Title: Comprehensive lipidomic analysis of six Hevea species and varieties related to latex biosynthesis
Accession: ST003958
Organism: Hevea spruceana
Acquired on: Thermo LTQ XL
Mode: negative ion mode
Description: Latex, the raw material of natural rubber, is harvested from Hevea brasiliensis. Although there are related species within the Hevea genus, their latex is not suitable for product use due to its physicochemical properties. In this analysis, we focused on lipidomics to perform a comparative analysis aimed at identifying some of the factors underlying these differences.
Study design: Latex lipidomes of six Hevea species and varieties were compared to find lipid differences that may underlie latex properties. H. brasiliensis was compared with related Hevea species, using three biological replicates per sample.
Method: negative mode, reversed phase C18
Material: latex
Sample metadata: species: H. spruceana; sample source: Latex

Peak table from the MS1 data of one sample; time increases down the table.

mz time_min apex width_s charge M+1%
1146.0 2.57 2.5e3 11 - -
1163.1 2.57 1.9e3 7 - -
250.1 2.61 2.2e3 8 - -
233.1 2.67 6.6e3 13 - -
312.8 2.74 1.4e3 9 - -
210.9 2.81 1.9e3 11 - -
529.2 2.85 5.7e3 13 - -
538.1 2.85 4.2e3 11 - -
543.1 2.99 7.5e3 57 - -
1262.7 2.99 2.6e3 16 - -
249.1 3.06 1.3e4 16 - -
1129.3 3.06 7.2e3 94 - -
642.1 3.11 4.0e3 15 - -
425.1 3.11 2.1e3 19 - -
233.2 3.16 5.4e3 30 - -
249.1 3.35 1.3e4 24 - -
233.2 3.35 6.9e3 8 - -
1146.0 3.38 2.3e3 6 - -
1262.7 3.39 2.1e3 12 - -
502.1 3.45 2.5e3 16 - -
880.4 3.51 2.1e3 9 - -
1190.6 3.51 1.7e3 9 - -
234.1 3.63 1.7e3 8 - -
543.1 3.69 8.0e3 22 - -
233.2 3.70 6.8e3 33 - -
1146.0 3.71 2.1e3 12 - -
1262.7 3.74 2.6e3 17 - -
1146.0 3.78 2.5e3 4 - -
1163.1 3.83 2.2e3 6 - -
544.1 3.87 2.0e3 10 - -
250.1 3.92 2.2e3 16 - -
233.1 4.05 6.4e3 12 - -
210.9 4.08 2.9e3 21 - -
249.1 4.10 1.3e4 31 - -
233.2 4.17 6.9e3 29 - -
880.4 4.17 1.5e3 4 - -
249.1 4.24 1.4e4 33 - -
543.1 4.27 8.8e3 114 1 29
250.2 4.32 2.9e3 20 - -
1146.0 4.43 2.5e3 44 - -
502.1 4.43 2.1e3 17 - -
1106.1 4.47 3.0e3 56 - -
425.1 4.55 3.0e3 10 - -
210.9 4.68 2.6e3 14 - -
1262.7 4.68 2.2e3 17 - -
250.1 4.74 2.5e3 20 - -
1190.6 4.83 2.2e3 20 - -
642.1 4.88 4.4e3 141 - -
544.1 4.88 2.2e3 20 - -
249.1 4.96 1.3e4 19 - -
1262.7 5.02 2.5e3 13 - -
641.1 5.09 1.4e4 236 - -
880.4 5.28 2.2e3 7 - -
1262.7 5.34 2.3e3 11 - -
425.1 5.39 3.8e3 8 - -
250.1 5.39 2.7e3 19 - -
641.1 5.43 1.1e4 30 - -
502.1 5.54 4.4e3 37 - -
249.1 5.57 1.5e4 24 1 21
1262.7 5.58 2.2e3 8 - -
250.1 5.60 1.8e3 9 - -
249.1 5.63 1.3e4 10 - -
543.1 5.67 7.7e3 9 - -
642.1 5.81 3.9e3 29 - -
544.0 5.81 2.3e3 16 - -
1190.6 5.81 2.0e3 13 - -
249.1 5.82 1.4e4 10 - -
1122.3 5.84 3.1e3 63 - -
501.1 5.88 8.6e3 99 - -
211.0 5.91 2.7e3 11 - -
387.0 5.91 2.3e3 3 - -
1163.1 5.92 1.8e3 7 - -
543.1 5.94 6.1e3 9 - -
250.1 5.96 3.2e3 13 - -
233.2 5.99 6.1e3 17 - -
301.3 5.99 1.4e3 8 - -
1106.1 6.00 3.0e3 30 - -
544.1 6.08 2.1e3 3 - -
517.2 6.09 2.1e3 14 - -
1129.3 6.18 7.6e3 163 - -
249.1 6.23 1.3e4 20 - -
641.1 6.26 1.1e4 78 - -
543.1 6.30 6.9e3 42 - -
581.2 6.32 2.2e3 9 - -
1146.0 6.36 2.9e3 107 - -
250.1 6.42 2.2e3 12 - -
517.1 6.43 3.0e3 16 - -
880.4 6.43 2.3e3 27 - -
249.1 6.48 1.3e4 14 1 16
233.2 6.57 8.8e3 54 - -
249.1 6.60 1.5e4 65 - -
1262.7 6.60 2.4e3 27 - -
502.1 6.61 5.3e3 40 - -
543.1 6.75 6.6e3 13 - -
1106.1 6.78 2.9e3 204 - -
880.4 6.78 2.1e3 7 - -
501.1 6.91 1.4e4 58 1 39
517.1 6.91 3.5e3 18 - -
544.1 6.92 2.0e3 8 - -
210.9 6.94 2.4e3 15 - -
642.1 6.95 4.2e3 41 - -
250.1 7.24 2.5e3 25 - -
1262.7 7.24 2.4e3 28 - -
387.0 7.24 2.0e3 14 - -
502.1 7.34 6.0e3 29 - -
501.1 7.41 1.8e4 140 - -
517.1 7.41 3.4e3 31 - -
543.1 7.51 8.5e3 19 - -
233.2 7.51 6.7e3 60 - -
250.1 7.52 2.9e3 9 - -
503.1 7.57 3.0e3 33 - -
1146.0 7.57 2.4e3 35 - -
880.4 7.57 2.1e3 6 - -
593.2 7.77 8.1e3 49 - -
637.1 7.77 3.3e3 15 - -
325.2 7.77 2.5e3 13 - -
641.1 7.83 1.2e4 212 - -
210.9 7.85 2.5e3 14 - -
880.4 7.85 2.4e3 7 - -
1262.7 7.89 2.3e3 19 - -
485.3 7.91 3.2e3 24 - -
517.1 7.96 3.9e3 41 - -
543.1 8.00 7.0e3 28 - -
249.1 8.14 1.4e4 42 - -
485.3 8.20 4.6e3 25 - -
637.1 8.20 4.2e3 25 - -
211.0 8.24 2.1e3 13 - -
503.1 8.26 3.6e3 40 - -
249.1 8.29 1.3e4 15 - -
425.1 8.29 4.9e3 262 - -
544.1 8.29 2.9e3 19 - -
269.0 8.43 1.3e3 16 - -
504.1 8.46 2.3e3 18 - -
486.3 8.50 2.8e3 17 - -
638.2 8.54 3.0e3 32 - -
233.1 8.57 5.9e3 4 - -
1129.3 8.62 7.3e3 135 - -
642.1 8.62 3.4e3 20 - -
325.2 8.63 2.4e3 18 - -
573.4 8.74 3.1e4 13 1 25
485.3 8.74 5.6e3 31 - -
250.1 8.74 2.3e3 20 - -
513.4 8.74 2.0e3 14 - -
1146.0 8.81 2.5e3 103 - -
544.1 8.81 2.4e3 22 - -
593.2 8.87 1.4e4 163 1 48
305.0 8.91 1.9e3 18 - -
503.1 8.95 5.7e3 96 1 52
250.1 8.95 2.0e3 12 - -
233.2 8.98 7.6e3 77 - -
485.3 8.98 5.8e3 10 - -
1190.6 9.03 2.1e3 24 - -
543.1 9.08 6.9e3 85 - -
250.1 9.15 2.9e3 28 - -
880.4 9.15 2.2e3 22 - -
573.4 9.22 2.0e5 16 1 29
513.4 9.22 2.4e4 16 - -
641.4 9.22 2.1e4 16 1 33
590.4 9.22 1.4e4 16 - -
625.4 9.22 1.1e4 16 - -
517.1 9.61 3.3e3 91 - -
638.2 9.68 4.6e3 99 - -
637.1 9.76 1.1e4 119 - -
485.3 9.82 1.1e4 77 1 26
501.1 9.82 1.0e4 13 - -
543.1 9.82 7.4e3 27 - -
642.1 9.82 3.9e3 181 - -
1122.3 9.82 3.0e3 95 - -
757.2 9.85 2.4e3 17 - -
233.2 10.00 6.0e3 19 - -
729.2 10.08 2.5e3 13 - -
543.1 10.14 6.3e3 16 - -
249.1 10.16 1.5e4 116 - -
217.4 10.20 1.4e3 19 - -
473.3 10.25 1.2e4 10 - -
1106.1 10.25 3.1e3 80 - -
250.2 10.25 2.5e3 28 - -
1262.7 10.31 2.3e3 33 - -
203.7 10.31 1.4e3 20 - -
543.0 10.40 5.6e3 9 - -
621.2 10.46 2.5e3 10 - -
517.1 10.47 4.3e3 17 - -
249.1 10.49 1.5e4 19 - -
233.1 10.49 5.1e3 6 - -
577.2 10.49 4.2e3 75 - -
729.2 10.49 3.2e3 27 - -
543.1 10.50 6.9e3 33 - -
250.1 10.58 3.7e3 19 - -
485.3 10.70 5.5e3 10 1 47
503.1 10.70 3.2e3 41 - -
485.3 10.83 5.7e3 5 - -
211.0 10.83 2.0e3 21 - -
425.1 10.92 3.5e3 32 - -
1146.0 10.95 3.0e3 97 - -
485.3 11.00 6.9e3 25 - -
638.2 11.01 4.3e3 18 - -
637.1 11.05 6.3e3 57 - -
249.1 11.11 1.6e4 33 - -
641.1 11.11 1.0e4 34 - -
233.2 11.11 6.9e3 41 - -
210.9 11.15 1.8e3 18 - -
729.2 11.18 3.2e3 42 - -
757.2 11.23 3.6e3 39 - -
503.1 11.23 2.4e3 17 - -
1262.7 11.31 2.3e3 40 - -
880.4 11.32 1.9e3 22 - -
641.1 11.36 8.8e3 248 - -
543.1 11.38 6.3e3 34 - -
638.2 11.38 2.3e3 10 - -
249.1 11.41 1.2e4 12 - -
517.1 11.46 3.2e3 92 - -
503.1 11.50 2.4e3 9 - -
621.1 11.53 1.8e3 12 - -
477.2 11.57 1.9e3 9 - -
593.2 11.62 9.6e3 101 - -
685.2 11.70 3.2e3 33 - -
729.2 11.70 3.2e3 30 - -
715.2 11.70 1.9e3 14 - -
214.9 11.74 1.6e3 13 - -
757.2 11.87 3.7e3 15 - -
1044.9 11.87 3.4e3 15 - -
249.1 11.91 1.5e4 67 - -
503.2 11.91 2.5e3 26 - -
485.3 11.92 5.1e3 25 - -
1190.6 11.94 2.0e3 17 - -
543.1 12.13 6.5e3 35 - -
729.2 12.17 4.4e3 46 - -
233.2 12.24 4.3e3 10 - -
729.4 12.33 4.8e3 10 - -
461.4 12.43 2.8e3 31 - -
233.2 12.44 6.8e3 22 - -
425.1 12.44 4.1e3 148 - -
713.2 12.47 2.1e4 74 - -
642.1 12.49 4.2e3 58 - -
594.2 12.49 4.2e3 18 - -
789.2 12.50 4.0e3 53 - -
1190.6 12.68 2.1e3 22 - -
1262.7 12.69 2.0e3 10 - -
485.3 12.72 4.9e3 8 - -
543.1 12.75 6.1e3 69 - -
249.1 12.78 1.5e4 45 - -
880.4 12.78 2.3e3 8 - -
250.1 12.86 2.1e3 27 - -
485.3 12.89 4.8e3 39 - -
715.2 12.89 3.0e3 66 - -
655.4 12.97 2.6e3 14 - -
729.2 13.03 2.8e3 17 - -
1262.7 13.04 2.0e3 16 - -
250.2 13.07 2.6e3 35 - -
880.4 13.15 1.7e3 15 - -
670.5 13.23 4.1e3 19 - -
669.5 13.31 8.6e3 20 - -
715.2 13.40 4.1e3 151 - -
1146.0 13.40 2.6e3 39 - -
1262.7 13.40 2.4e3 12 - -
1122.3 13.42 2.9e3 177 - -
593.2 13.45 9.3e3 72 - -
517.1 13.51 2.6e3 24 - -
880.4 13.51 2.3e3 18 - -
543.1 13.59 6.3e3 17 - -
461.4 13.67 3.8e3 16 - -
485.3 13.77 4.8e3 34 - -
789.2 13.80 4.5e3 55 - -
1122.3 13.80 3.2e3 9 - -
249.1 13.85 1.6e4 57 - -
1146.0 13.85 2.9e3 31 - -
501.1 13.86 1.1e4 58 - -
1122.3 13.86 2.4e3 4 - -
789.2 13.91 5.3e3 9 - -
517.1 13.91 3.5e3 18 - -
543.1 13.95 6.8e3 101 - -
713.2 13.96 2.6e4 310 - -
686.2 14.01 2.0e3 17 - -
443.2 14.04 6.9e3 11 - -
594.2 14.12 4.6e3 86 - -
250.2 14.12 2.7e3 16 - -
501.1 14.14 1.1e4 33 - -
477.2 14.14 4.0e3 115 - -
485.3 14.17 3.5e3 12 - -
790.2 14.21 3.0e3 36 - -
1262.7 14.21 2.1e3 7 - -
425.1 14.22 3.7e3 60 - -
805.2 14.22 2.6e3 46 - -
783.5 14.25 3.3e3 13 - -
1129.3 14.32 7.4e3 418 - -
485.3 14.41 5.1e3 72 - -
697.5 14.41 3.5e3 10 - -
987.6 14.41 3.0e3 7 - -
662.5 14.44 8.9e3 13 1 43
250.2 14.44 3.5e3 18 - -
638.2 14.55 2.1e3 6 - -
1122.3 14.57 2.6e3 32 - -
1106.1 14.58 3.3e3 324 - -
305.1 14.58 2.3e3 27 - -
211.0 14.63 1.7e3 10 - -
1146.0 14.71 3.2e3 30 - -
714.2 14.74 1.3e4 256 - -
250.2 14.74 3.3e3 51 - -
961.6 14.84 1.7e4 14 1 63
915.6 14.84 1.4e4 14 1 57
978.6 14.84 9.5e3 11 1 51
951.6 14.84 8.6e3 13 - -
621.4 14.91 1.0e4 13 - -
611.4 14.91 4.6e3 13 - -
642.1 15.04 3.1e3 43 - -
1146.0 15.22 2.5e3 13 - -
805.2 15.32 2.2e3 9 - -
249.1 15.35 1.6e4 65 - -
517.1 15.36 3.0e3 41 - -
503.1 15.36 2.8e3 10 - -
641.1 15.39 8.3e3 504 - -
1262.7 15.50 2.5e3 11 - -
502.1 15.60 5.2e3 32 - -
1262.7 15.73 2.0e3 18 - -
250.2 15.77 2.9e3 23 - -
983.6 15.79 3.5e3 9 - -
517.1 15.89 3.6e3 25 - -
642.1 15.89 3.3e3 21 - -
880.4 15.89 2.4e3 14 - -
233.2 15.97 7.2e3 91 - -
425.1 15.97 4.2e3 135 - -
742.5 15.97 3.7e3 10 - -
1129.3 16.05 7.6e3 26 - -
693.4 16.05 4.8e3 21 - -
1013.6 16.12 3.2e3 14 - -
543.1 16.15 5.2e3 83 - -
714.2 16.29 1.1e4 447 - -
594.2 16.29 4.3e3 57 - -
250.2 16.32 2.9e3 8 - -
758.5 16.35 3.9e3 13 - -
715.2 16.35 3.4e3 36 - -
712.5 16.35 3.0e3 12 - -
723.5 16.35 2.8e3 4 - -
748.5 16.35 2.6e3 11 - -
791.5 16.41 1.5e4 18 1 53
1135.7 16.41 3.6e3 15 - -
985.6 16.67 2.0e4 17 1 57
826.6 16.67 1.4e4 13 1 49
833.5 16.67 6.9e3 10 - -
763.5 16.84 7.4e3 13 1 63
1146.0 16.84 2.6e3 92 - -
695.5 16.89 4.4e4 23 1 47
792.5 16.89 3.2e3 13 - -
780.4 16.92 3.8e3 9 - -
383.4 16.94 9.3e3 16 - -
1129.3 16.94 7.4e3 119 - -
728.6 16.95 3.5e3 10 - -
790.2 16.96 5.4e3 108 - -
1106.1 17.02 3.1e3 650 - -
585.3 17.11 1.8e4 17 1 52
767.5 17.17 1.3e4 13 1 33
593.2 17.24 1.1e4 266 - -
1190.6 17.27 1.9e3 21 - -
1254.8 17.33 2.0e4 13 1 85
915.6 17.33 1.2e4 13 1 62
1227.7 17.33 1.1e4 13 1 79
1191.8 17.33 6.1e3 14 1 90
969.6 17.33 5.8e3 13 1 65
425.1 17.33 4.2e3 117 - -
250.2 17.33 3.1e3 60 - -
1262.7 17.33 2.5e3 89 - -
961.6 17.39 1.9e4 20 1 59
802.6 17.39 6.4e3 11 - -
543.1 17.51 6.4e3 57 - -
485.3 17.51 3.8e3 83 - -
987.6 17.58 3.0e4 16 1 59
828.6 17.58 1.7e4 16 1 55
977.6 17.58 6.6e3 24 1 70
1055.6 17.58 5.5e3 21 - -
671.5 17.65 1.3e4 27 1 39
233.1 17.65 4.3e3 30 - -
697.5 17.79 4.7e4 21 1 43
786.6 17.79 1.8e4 17 1 45
776.5 17.79 1.1e4 17 - -
793.5 17.79 8.6e3 17 1 45
803.6 17.79 8.3e3 30 1 51
765.5 17.79 7.3e3 20 1 39
642.1 17.79 3.1e3 164 - -
778.6 17.79 3.0e3 30 - -
806.2 17.79 2.5e3 40 - -
782.5 17.86 4.4e3 30 - -
485.3 17.93 3.7e3 19 - -
790.2 17.96 6.4e3 37 - -
861.5 17.96 5.1e3 20 - -
501.1 18.00 1.2e4 256 - -
485.3 18.15 4.5e3 37 - -
702.5 18.34 9.3e3 14 - -
963.6 18.34 8.6e3 13 1 31
805.2 18.34 4.8e3 130 - -
804.6 18.34 4.0e3 13 - -
1146.0 18.34 2.8e3 76 - -
233.2 18.39 5.5e3 41 - -
795.6 18.46 1.6e4 18 1 42
1173.8 18.46 1.3e4 15 1 78
1129.3 18.51 7.6e3 324 - -
502.1 18.51 4.2e3 75 - -
673.5 18.65 4.6e3 35 - -
1175.8 18.72 1.1e5 16 1 77
1221.8 18.72 8.2e4 16 1 86
989.6 18.72 7.5e4 16 1 60
